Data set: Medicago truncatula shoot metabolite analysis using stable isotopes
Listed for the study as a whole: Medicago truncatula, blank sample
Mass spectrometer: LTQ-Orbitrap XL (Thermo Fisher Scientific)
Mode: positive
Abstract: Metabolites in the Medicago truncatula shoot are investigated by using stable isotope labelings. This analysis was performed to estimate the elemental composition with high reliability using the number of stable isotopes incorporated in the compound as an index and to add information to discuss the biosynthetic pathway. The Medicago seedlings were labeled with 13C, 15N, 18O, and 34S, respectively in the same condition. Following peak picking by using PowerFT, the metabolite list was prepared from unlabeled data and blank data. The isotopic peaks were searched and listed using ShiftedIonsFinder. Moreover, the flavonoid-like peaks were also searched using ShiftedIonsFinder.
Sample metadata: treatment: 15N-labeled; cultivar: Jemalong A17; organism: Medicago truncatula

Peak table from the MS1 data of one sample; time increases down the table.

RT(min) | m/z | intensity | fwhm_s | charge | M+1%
48.45 | 661.421 | 3.2e5 | 23 | 1 | 40
48.45 | 807.703 | 2.6e5 | 82 | - | -
48.45 | 660.425 | 1.7e5 | 23 | - | -
48.48 | 806.700 | 2.5e5 | 80 | - | -
48.48 | 646.287 | 1.4e5 | 12 | 1 | 38
48.48 | 651.243 | 1.3e5 | 10 | 1 | 36
48.51 | 805.697 | 2.1e5 | 82 | - | -
48.51 | 804.693 | 1.6e5 | 84 | - | -
48.51 | 417.280 | 1.6e5 | 12 | 1 | 24
48.57 | 843.488 | 3.5e5 | 12 | 1 | 47
48.57 | 838.533 | 3.1e5 | 12 | 1 | 57
48.60 | 826.517 | 1.1e5 | 14 | 1 | 41
48.72 | 827.493 | 7.1e5 | 14 | 1 | 48
48.72 | 822.538 | 4.0e5 | 14 | 1 | 48
48.72 | 787.501 | 3.7e5 | 14 | 1 | 50
48.72 | 625.448 | 1.5e5 | 11 | 1 | 35
48.81 | 391.285 | 3.2e5 | 52 | - | -
48.84 | 618.590 | 1.5e5 | 59 | - | -
48.90 | 625.614 | 3.4e5 | 58 | 1 | 52
48.90 | 841.473 | 1.4e5 | 13 | 1 | 67
48.93 | 623.607 | 5.7e5 | 54 | - | -
48.93 | 624.610 | 4.8e5 | 58 | - | -
48.93 | 971.763 | 3.4e5 | 51 | - | -
48.93 | 978.725 | 3.1e5 | 53 | - | -
48.93 | 980.732 | 2.9e5 | 57 | - | -
48.93 | 619.593 | 2.4e5 | 63 | - | -
48.93 | 791.680 | 1.6e5 | 56 | 1 | 74
48.93 | 975.715 | 1.5e5 | 53 | - | -
48.93 | 788.670 | 1.4e5 | 52 | - | -
49.05 | 622.603 | 5.4e5 | 63 | - | -
49.05 | 620.597 | 3.7e5 | 61 | - | -
49.05 | 977.722 | 2.5e5 | 55 | - | -
49.05 | 981.735 | 2.3e5 | 56 | 1 | 71
49.05 | 789.674 | 1.7e5 | 51 | - | -
49.05 | 969.757 | 1.6e5 | 51 | - | -
49.05 | 787.667 | 1.1e5 | 56 | - | -
49.08 | 974.773 | 5.8e5 | 49 | 1 | 89
49.08 | 973.770 | 5.3e5 | 53 | - | -
49.08 | 972.767 | 4.4e5 | 51 | - | -
49.08 | 976.719 | 2.0e5 | 51 | - | -
49.11 | 621.600 | 4.6e5 | 60 | - | -
49.11 | 979.729 | 3.1e5 | 55 | - | -
49.11 | 970.760 | 2.3e5 | 49 | - | -
49.11 | 790.677 | 1.7e5 | 54 | - | -
49.14 | 327.272 | 3.4e5 | 583 | - | -
49.36 | 489.228 | 6.4e5 | 11 | 1 | 34
49.36 | 511.210 | 1.8e5 | 9 | 1 | 30
49.39 | 409.275 | 5.2e5 | 13 | 1 | 32
49.49 | 228.233 | 1.5e5 | 14 | 1 | 19
49.49 | 859.520 | 1.2e5 | 21 | 1 | 54
49.62 | 532.356 | 1.2e5 | 48 | - | -
49.65 | 820.522 | 4.5e5 | 12 | 1 | 45
49.65 | 803.496 | 1.1e5 | 13 | 1 | 50
49.68 | 537.536 | 1.9e5 | 160 | - | -
49.75 | 337.144 | 1.1e5 | 14 | 1 | 15
49.78 | 646.287 | 2.0e5 | 12 | 1 | 36
49.78 | 651.242 | 1.7e5 | 12 | 1 | 41
49.78 | 463.131 | 1.3e5 | 12 | 1 | 28
50.05 | 648.610 | 4.1e5 | 43 | - | -
50.05 | 650.617 | 3.7e5 | 45 | 1 | 67
50.05 | 647.607 | 3.3e5 | 43 | - | -
50.05 | 829.697 | 3.2e5 | 45 | - | -
50.05 | 702.215 | 2.7e5 | 29 | 1 | 44
50.05 | 645.600 | 1.6e5 | 45 | - | -
50.05 | 599.411 | 1.1e5 | 35 | 1 | 47
50.05 | 843.488 | 1.1e5 | 41 | 1 | 52
50.09 | 831.703 | 6.2e5 | 45 | - | -
50.09 | 830.700 | 4.6e5 | 45 | - | -
50.09 | 649.613 | 4.3e5 | 43 | - | -
50.09 | 837.662 | 4.3e5 | 45 | - | -
50.09 | 836.658 | 3.3e5 | 45 | - | -
50.09 | 835.655 | 2.5e5 | 47 | - | -
50.09 | 646.603 | 2.4e5 | 43 | - | -
50.09 | 828.693 | 2.1e5 | 41 | - | -
50.09 | 834.652 | 1.6e5 | 43 | - | -
50.09 | 827.690 | 1.3e5 | 39 | - | -
50.09 | 833.649 | 1.2e5 | 43 | - | -
50.12 | 838.665 | 4.5e5 | 45 | - | -
50.12 | 839.668 | 4.1e5 | 45 | 1 | 78
50.33 | 986.606 | 3.2e5 | 21 | 1 | 58
50.33 | 991.562 | 1.7e5 | 21 | 1 | 55
50.36 | 465.434 | 1.9e5 | 33 | 1 | 33
50.40 | 349.253 | 1.2e5 | 12 | 1 | 32
50.50 | 829.509 | 2.5e5 | 24 | 1 | 49
50.50 | 824.554 | 1.8e5 | 24 | 1 | 44
50.60 | 943.538 | 3.7e5 | 33 | 1 | 76
50.60 | 942.541 | 1.6e5 | 33 | - | -
50.64 | 975.567 | 2.4e5 | 20 | 1 | 55
50.67 | 970.612 | 2.4e5 | 20 | 1 | 57
50.67 | 773.522 | 1.2e5 | 18 | 1 | 50
50.70 | 367.264 | 1.2e5 | 14 | 1 | 28
50.84 | 728.524 | 1.8e5 | 156 | - | -
50.84 | 690.508 | 1.3e5 | 126 | - | -
50.87 | 731.436 | 1.2e5 | 16 | 1 | 36
50.94 | 714.508 | 2.0e5 | 137 | - | -
51.01 | 743.435 | 6.9e5 | 14 | 1 | 42
51.04 | 738.480 | 4.5e5 | 16 | 1 | 45
51.04 | 721.453 | 1.7e5 | 16 | 1 | 40
51.18 | 336.327 | 1.7e5 | 24 | 1 | 26
51.21 | 763.519 | 3.9e5 | 92 | 1 | 48
51.21 | 710.519 | 1.4e5 | 90 | - | -
51.24 | 840.548 | 1.9e5 | 51 | 1 | 47
51.35 | 856.526 | 1.8e5 | 114 | - | -
51.38 | 415.043 | 1.2e5 | 18 | - | -
51.41 | 427.246 | 2.4e5 | 14 | 1 | 24
51.41 | 450.322 | 2.0e5 | 12 | 1 | 27
51.41 | 422.291 | 1.4e5 | 14 | 1 | 24
51.41 | 405.264 | 1.1e5 | 14 | 1 | 29
51.51 | 263.237 | 5.0e5 | 14 | 1 | 24
51.51 | 685.437 | 4.8e5 | 80 | 1 | 48
51.51 | 245.227 | 2.0e5 | 14 | 1 | 18
51.51 | 681.435 | 1.2e5 | 14 | 1 | 37
51.58 | 375.269 | 4.4e5 | 12 | 1 | 29
51.58 | 973.552 | 3.3e5 | 20 | 1 | 55
51.61 | 968.596 | 2.8e5 | 20 | 1 | 62
51.72 | 845.504 | 1.4e5 | 31 | 1 | 50
51.86 | 393.280 | 3.7e5 | 11 | 1 | 29
51.86 | 366.374 | 1.2e5 | 45 | 1 | 29
51.94 | 336.327 | 5.4e5 | 15 | 1 | 26
51.94 | 376.319 | 1.3e5 | 15 | 1 | 22
51.97 | 865.363 | 1.2e5 | 15 | 1 | 53
52.01 | 789.516 | 1.4e5 | 20 | 1 | 57
52.08 | 640.561 | 1.2e5 | 213 | - | -
52.12 | 280.264 | 3.2e5 | 18 | 1 | 18
52.12 | 885.332 | 2.1e5 | 13 | 1 | 50
52.12 | 880.377 | 1.1e5 | 13 | 1 | 46
52.19 | 427.246 | 1.8e5 | 44 | 1 | 30
52.19 | 483.345 | 1.4e5 | 14 | 1 | 36
52.19 | 450.322 | 1.4e5 | 42 | 1 | 26
52.19 | 443.353 | 1.2e5 | 16 | 1 | 31
52.27 | 639.557 | 2.9e5 | 288 | - | -
52.31 | 674.595 | 3.6e5 | 384 | 1 | 39
52.50 | 684.204 | 1.3e5 | 81 | - | -
52.54 | 1001.801 | 1.6e5 | 45 | - | -
52.62 | 827.493 | 5.7e5 | 21 | 1 | 47
52.62 | 822.538 | 4.6e5 | 21 | 1 | 44
52.66 | 1005.753 | 1.2e5 | 48 | - | -
52.70 | 554.177 | 5.9e5 | 12 | 1 | 30
52.70 | 371.102 | 2.4e5 | 12 | 1 | 28
52.70 | 1003.808 | 1.9e5 | 47 | 1 | 95
52.70 | 1002.805 | 1.9e5 | 43 | - | -
52.70 | 1000.798 | 1.3e5 | 47 | - | -
52.70 | 924.272 | 1.2e5 | 45 | 1 | 79
52.74 | 1008.763 | 1.7e5 | 50 | 1 | 99
52.74 | 1007.760 | 1.7e5 | 47 | - | -
52.78 | 1006.757 | 1.4e5 | 50 | - | -
52.94 | 352.322 | 4.1e5 | 19 | 1 | 22
52.94 | 374.304 | 2.7e5 | 22 | 1 | 28
52.98 | 669.419 | 1.6e5 | 12 | 1 | 35
52.98 | 664.465 | 1.1e5 | 12 | 1 | 33
53.14 | 885.332 | 1.6e5 | 12 | 1 | 52
53.22 | 827.493 | 6.2e5 | 16 | 1 | 51
53.22 | 822.538 | 1.8e5 | 16 | 1 | 55
53.33 | 600.414 | 1.6e5 | 19 | 1 | 21
53.33 | 639.403 | 1.5e5 | 16 | 1 | 42
53.37 | 282.222 | 4.5e5 | 12 | 1 | 23
53.60 | 824.553 | 6.8e5 | 23 | 1 | 49
53.91 | 822.538 | 1.6e5 | 18 | 1 | 54
54.10 | 831.524 | 1.4e5 | 25 | 1 | 50
54.18 | 599.411 | 4.2e5 | 41 | - | -
54.29 | 808.558 | 6.2e5 | 20 | 1 | 51
54.29 | 773.521 | 2.7e5 | 20 | 1 | 46
54.29 | 611.468 | 1.8e5 | 20 | 1 | 43
54.52 | 829.509 | 1.1e5 | 14 | 1 | 44
54.71 | 256.264 | 5.6e5 | 15 | 1 | 19
54.81 | 982.259 | 1.1e5 | 125 | - | -
55.05 | 789.516 | 2.4e5 | 26 | 1 | 47
55.14 | 282.285 | 1.6e5 | 13 | 1 | 17
55.17 | 265.253 | 1.3e5 | 15 | 1 | 18
55.76 | 837.742 | 1.4e5 | 40 | 1 | 79
55.76 | 835.735 | 1.3e5 | 40 | - | -
55.80 | 836.738 | 1.5e5 | 40 | - | -
55.80 | 841.693 | 1.4e5 | 40 | - | -
55.80 | 454.457 | 1.3e5 | 26 | - | -
55.80 | 840.690 | 1.2e5 | 40 | - | -
55.80 | 834.731 | 1.1e5 | 40 | - | -
55.84 | 850.253 | 2.9e5 | 23 | 1 | 65
55.84 | 842.697 | 1.4e5 | 40 | 1 | 78
55.84 | 452.451 | 1.2e5 | 26 | - | -
55.84 | 839.687 | 1.1e5 | 40 | - | -
55.88 | 453.454 | 1.3e5 | 26 | - | -
55.92 | 776.234 | 3.7e5 | 21 | 1 | 57
56.00 | 282.280 | 2.4e5 | 24 | 1 | 19
56.63 | 813.514 | 4.0e5 | 19 | 1 | 53
56.63 | 808.558 | 2.9e5 | 19 | 1 | 47
56.67 | 840.548 | 1.3e5 | 29 | 1 | 51
56.67 | 845.504 | 1.3e5 | 31 | 1 | 52
56.67 | 354.337 | 1.1e5 | 17 | 1 | 20
56.71 | 922.292 | 4.1e5 | 53 | 1 | 83
56.84 | 945.556 | 1.6e5 | 12 | - | -
56.84 | 940.601 | 1.1e5 | 12 | 1 | 52
56.87 | 679.550 | 6.0e5 | 226 | 1 | 41
56.91 | 247.167 | 6.2e5 | 6 | - | -
56.91 | 272.151 | 2.5e5 | 8 | - | -
56.91 | 165.114 | 2.2e5 | 6 | - | -
56.91 | 125.107 | 1.4e5 | 11 | - | -
